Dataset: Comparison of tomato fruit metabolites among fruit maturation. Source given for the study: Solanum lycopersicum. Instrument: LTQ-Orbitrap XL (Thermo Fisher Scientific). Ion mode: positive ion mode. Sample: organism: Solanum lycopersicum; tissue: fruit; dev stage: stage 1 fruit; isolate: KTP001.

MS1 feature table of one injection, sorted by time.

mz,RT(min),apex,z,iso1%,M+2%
578.046,50.29,3.4e4,-,-,-
577.816,50.32,4.2e4,-,-,-
284.018,50.35,6.3e4,-,-,-
128.071,50.35,4.0e4,-,-,-
625.276,50.48,8.0e4,-,-,-
343.332,50.48,3.3e4,-,-,-
298.274,50.51,1.6e5,1,22,-
280.263,50.54,6.8e4,1,30,-
199.314,50.57,5.9e4,-,-,-
608.268,50.64,7.2e4,-,-,-
327.130,50.67,5.9e4,-,-,-
578.045,50.70,4.6e4,-,-,-
113.964,50.73,6.4e4,-,-,-
578.063,50.73,4.2e4,-,-,-
578.104,50.73,3.5e4,-,-,-
327.143,50.77,5.3e4,-,-,-
577.932,50.77,3.4e4,-,-,-
370.332,50.80,3.5e4,-,-,-
266.123,50.83,4.8e4,-,-,-
279.159,50.86,6.9e4,-,-,-
327.138,50.89,6.2e4,-,-,-
199.319,50.92,6.9e4,-,-,-
578.137,50.96,4.0e4,-,-,-
205.086,51.02,5.9e4,-,-,-
199.320,51.05,7.1e4,-,-,-
149.023,51.05,6.1e4,-,-,-
327.103,51.05,4.5e4,-,-,-
577.849,51.05,4.4e4,-,-,-
577.867,51.05,4.0e4,-,-,-
280.263,51.08,9.6e4,1,19,-
235.177,51.08,6.9e4,-,-,-
577.904,51.08,5.3e4,-,-,-
577.954,51.08,4.6e4,-,-,-
577.942,51.08,4.3e4,-,-,-
327.113,51.14,6.5e4,-,-,-
372.347,51.14,3.5e4,-,-,-
389.112,51.24,8.6e4,1,23,14
327.121,51.24,5.9e4,-,-,-
297.082,51.27,6.1e4,-,-,-
578.086,51.30,3.6e4,-,-,-
235.184,51.43,1.1e5,-,-,-
376.047,51.43,4.1e4,-,-,-
327.109,51.49,4.8e4,-,-,-
577.779,51.49,4.0e4,-,-,-
219.076,51.52,4.3e4,-,-,-
577.694,51.52,3.7e4,-,-,-
577.767,51.52,3.3e4,-,-,-
235.188,51.59,3.6e4,-,-,-
577.686,51.65,3.9e4,-,-,-
577.653,51.65,3.4e4,-,-,-
577.635,51.74,3.3e4,-,-,-
378.044,51.78,3.6e4,-,-,-
199.320,51.81,6.4e4,-,-,-
577.672,51.81,3.3e4,-,-,-
577.496,51.87,5.3e4,-,-,-
577.529,51.90,4.0e4,-,-,-
235.184,51.96,8.6e4,-,-,-
199.321,51.96,6.9e4,-,-,-
577.742,51.96,4.1e4,-,-,-
111.020,51.96,3.7e4,-,-,-
577.910,51.96,3.3e4,-,-,-
158.003,51.99,2.0e5,1,6,-
577.975,51.99,3.4e4,-,-,-
199.316,52.14,5.4e4,-,-,-
327.132,52.20,5.1e4,-,-,-
607.265,52.26,1.6e5,-,-,-
818.914,52.26,3.7e4,-,-,-
327.138,52.33,5.0e4,-,-,-
626.279,52.33,3.6e4,-,-,-
577.919,52.33,3.3e4,-,-,-
235.185,52.36,6.8e4,-,-,-
235.176,52.36,6.5e4,-,-,-
309.988,52.36,3.6e4,-,-,-
577.863,52.36,3.4e4,-,-,-
199.320,52.52,7.2e4,-,-,-
535.271,52.52,3.4e4,-,-,-
327.112,52.55,7.4e4,-,-,-
192.066,52.58,4.0e4,-,-,-
327.128,52.61,4.5e4,-,-,-
733.550,52.64,5.2e4,-,-,-
776.573,52.64,4.9e4,1,43,-
111.080,52.64,4.4e4,-,-,-
199.320,52.70,7.5e4,-,-,-
732.547,52.74,1.3e5,-,-,-
327.125,52.74,5.6e4,-,-,-
235.174,52.74,4.9e4,-,-,-
577.989,52.74,3.5e4,-,-,-
688.521,52.77,2.2e5,1,48,-
239.149,52.77,4.0e4,-,-,-
577.952,52.77,3.7e4,-,-,-
195.123,52.80,5.6e4,-,-,-
578.019,52.80,4.5e4,-,-,-
578.076,52.80,4.0e4,-,-,-
577.975,52.83,3.9e4,-,-,-
327.132,52.86,4.4e4,-,-,-
644.494,52.89,2.7e5,1,37,-
327.161,52.89,3.4e4,-,-,-
468.389,52.96,2.8e5,-,-,-
407.337,52.99,6.6e4,-,-,-
578.051,53.02,3.4e4,-,-,-
